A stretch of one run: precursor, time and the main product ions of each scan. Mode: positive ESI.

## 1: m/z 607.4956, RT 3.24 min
MAIN PEAKS [10-100%] at m/z 323.225	341.237	607.494.
OTHER PEAKS [0-10%] at m/z 165.086	219.171	219.183	359.236	430.363	547.240	547.338.

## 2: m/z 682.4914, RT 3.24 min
MAIN PEAKS [10-100%] at m/z 324.185	327.295	338.201	430.240	682.493.
OTHER PEAKS [0-10%] at m/z 356.212	398.209	398.223	430.272	608.425	622.468	646.479	664.465	664.490	664.527.

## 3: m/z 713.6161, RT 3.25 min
MAIN PEAKS [10-100%] at m/z 367.284	368.287	369.193	369.288	653.544.
OTHER PEAKS [0-10%] at m/z 309.253	366.119	369.224	387.203	401.298	426.334	428.278	429.299	598.392	611.532	671.544	678.490	678.588	696.599	713.625.

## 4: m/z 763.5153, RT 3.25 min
MAIN PEAKS [10-100%] at m/z 309.212	401.257	635.498	653.501	667.506	727.545	763.517.
OTHER PEAKS [0-10%] at m/z 327.220	383.247	419.225	437.230	475.297	475.314	629.435	630.446	635.465	635.559	727.466	727.504.

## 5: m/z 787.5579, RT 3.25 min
MAIN PEAKS [10-100%] at m/z 309.212	327.222	383.248	443.268	635.488	653.503	667.514	727.540	787.556.
OTHER PEAKS [0-10%] at m/z 323.218	365.237	401.256	441.841	443.896	461.272	607.483	653.536	685.534.

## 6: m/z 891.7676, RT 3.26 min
MAIN PEAKS [10-100%] at m/z 323.230	341.237	547.315	607.500	625.506	795.448	813.500	831.525	831.585	831.613	891.757.
OTHER PEAKS [0-10%] at m/z 184.072	219.172	359.248	367.269	545.344	547.432	547.453	625.533	635.452	679.493	735.516	735.541	771.502	795.480	831.552	855.603	873.570.

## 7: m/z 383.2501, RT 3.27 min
MAIN PEAKS [10-100%] at m/z 323.226	341.235.
OTHER PEAKS [0-10%] at m/z 81.072	309.209	309.225	324.755	359.243.

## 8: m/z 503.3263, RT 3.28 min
MAIN PEAKS [10-100%] at m/z 309.208	323.226	327.219	341.238	383.247	443.269.
OTHER PEAKS [0-10%] at m/z 324.215	359.244	365.240	383.276	401.252	461.275	461.294.

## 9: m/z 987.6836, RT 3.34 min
MAIN PEAKS [10-100%] at m/z 219.175	391.281	597.401.
OTHER PEAKS [0-10%] at m/z 149.022	219.202	221.173	250.174	279.159	408.313	524.328	580.376	595.467	597.319	597.448	602.347	643.459	661.313	805.422	865.431	925.581	927.299	927.429	927.506	927.537	927.656	951.479	951.612	957.274.

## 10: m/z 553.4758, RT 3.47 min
MAIN PEAKS [10-100%] at m/z 119.087	184.072	185.079	302.224	407.267	511.247.
OTHER PEAKS [0-10%] at m/z 195.974.

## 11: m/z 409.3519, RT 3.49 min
MAIN PEAKS [10-100%] at m/z 149.023	150.027	167.033	168.038	392.287	409.351.
OTHER PEAKS [0-10%] at m/z 57.072	71.086	113.133	114.137	121.028	262.150	279.151	279.169	280.160	289.147	392.337.

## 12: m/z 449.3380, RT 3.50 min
MAIN PEAKS [10-100%] at m/z 59.063	449.340.
OTHER PEAKS [0-10%] at m/z 212.968	222.940	431.380.

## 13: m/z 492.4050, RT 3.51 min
MAIN PEAKS [10-100%] at m/z 102.128	251.047	307.100	363.173	419.240	475.298	492.407.
OTHER PEAKS [0-10%] at m/z 60.083	100.115	100.125	106.014	307.128	325.216	387.086	397.075	399.060	419.226.

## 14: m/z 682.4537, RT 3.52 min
MAIN PEAKS [10-100%] at m/z 119.085	133.067	307.120	411.175	413.196	531.270	545.235	665.240	665.313	665.343	665.466.
OTHER PEAKS [0-10%] at m/z 59.059	237.166	637.280.

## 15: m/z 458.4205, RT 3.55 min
MAIN PEAKS [10-100%] at m/z 88.114	173.041	286.173	315.182	323.226	324.230	342.234	342.246	397.286	398.267	398.296	416.305	458.414.
OTHER PEAKS [0-10%] at m/z 81.069	133.095	155.030	338.233	338.253	341.230	441.313.

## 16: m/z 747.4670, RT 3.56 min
MAIN PEAKS [10-100%] at m/z 276.099	506.196	562.258	618.319	674.389	730.450	747.474.
OTHER PEAKS [0-10%] at m/z 163.113	184.071	219.170	250.117	294.107	382.136	400.153	438.196	438.214	456.216	488.177	506.222	537.215	544.245	581.235	595.145	600.319	623.163	674.352	687.367	730.320.

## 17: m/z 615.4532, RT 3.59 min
MAIN PEAKS [10-100%] at m/z 335.183	555.234	555.263	615.453.
OTHER PEAKS [0-10%] at m/z 281.250	282.243	319.230	413.254	413.276	413.293	451.107	481.218	481.239	495.251	499.231	529.236	571.425.

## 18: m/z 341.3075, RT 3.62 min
MAIN PEAKS [10-100%] at m/z 71.089	152.060	159.032	160.993	228.092	229.039	236.909	247.053	265.066	267.267.
OTHER PEAKS [0-10%] at m/z 69.077	91.058	98.980	165.064.

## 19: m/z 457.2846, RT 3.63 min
MAIN PEAKS [10-100%] at m/z 323.228	341.238	397.262	397.289	415.296	457.286.
OTHER PEAKS [0-10%] at m/z 113.001	173.043	336.936.

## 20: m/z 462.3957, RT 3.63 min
MAIN PEAKS [10-100%] at m/z 131.084	135.079	209.123	237.163	341.020	429.067	429.098	444.397	445.122	445.261	462.390.
OTHER PEAKS [0-10%] at m/z 73.048	167.069	177.092	445.101.

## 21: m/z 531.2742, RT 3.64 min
MAIN PEAKS [10-100%] at m/z 119.087	133.064	397.199	531.273.
OTHER PEAKS [0-10%] at m/z 117.070	133.076	135.078	263.130	307.115	411.182	513.283.

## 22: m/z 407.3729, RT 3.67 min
MAIN PEAKS [10-100%] at m/z 366.332	389.366	407.369.
OTHER PEAKS [0-10%] at m/z 111.118	133.120	149.032	223.064	224.069	263.261	347.228	365.313	365.329	371.347.

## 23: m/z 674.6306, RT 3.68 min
MAIN PEAKS [10-100%] at m/z 316.323	365.323	657.287	674.627.
OTHER PEAKS [0-10%] at m/z 117.097	267.122	298.316	316.182	316.309	391.290	471.245	480.196	481.224	495.360	527.294	570.234	601.230	601.263	639.473	657.252	657.486.

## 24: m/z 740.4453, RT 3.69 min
MAIN PEAKS [10-100%] at m/z 88.114	381.298	382.301.
OTHER PEAKS [0-10%] at m/z 184.073	380.073	653.348	655.327	723.381.

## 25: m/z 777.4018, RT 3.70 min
MAIN PEAKS [10-100%] at m/z 592.188	648.246	704.310	760.375	777.399.
OTHER PEAKS [0-10%] at m/z 163.112	219.174	223.055	297.128	355.067	430.074	486.146	496.162	542.211	546.156	602.200.

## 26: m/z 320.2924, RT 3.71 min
MAIN PEAKS [10-100%] at m/z 98.977	116.984	158.997	177.004	200.021	219.035	219.053	303.243	320.292.
OTHER PEAKS [0-10%] at m/z 102.128	140.003.

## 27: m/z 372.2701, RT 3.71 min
MAIN PEAKS [10-100%] at m/z 119.087	220.124	235.147	355.113	372.269.
OTHER PEAKS [0-10%] at m/z 249.166	271.121	312.318	327.192	355.213	355.228	355.285.

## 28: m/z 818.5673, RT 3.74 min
MAIN PEAKS [10-100%] at m/z 323.233	341.237	397.261	460.257	682.536	755.557	756.576	818.565.
OTHER PEAKS [0-10%] at m/z 323.223	324.224	398.264	415.279	429.083	458.296	459.276	460.229.

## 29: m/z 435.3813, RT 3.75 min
MAIN PEAKS [10-100%] at m/z 323.227	435.382.

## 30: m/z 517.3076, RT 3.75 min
MAIN PEAKS [10-100%] at m/z 323.227	341.240	457.283.
OTHER PEAKS [0-10%] at m/z 324.228	397.272	415.277	475.296.

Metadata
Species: Homo sapiens
Study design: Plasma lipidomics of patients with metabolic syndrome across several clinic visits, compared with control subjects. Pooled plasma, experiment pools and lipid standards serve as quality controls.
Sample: material: plasma; time: visit 1; clinical group: metabolic syndrome
Title: Metabolomics Workbench ST000663 - GNPS - Metabolic Syndrome Plasma Lipidomics
Tags: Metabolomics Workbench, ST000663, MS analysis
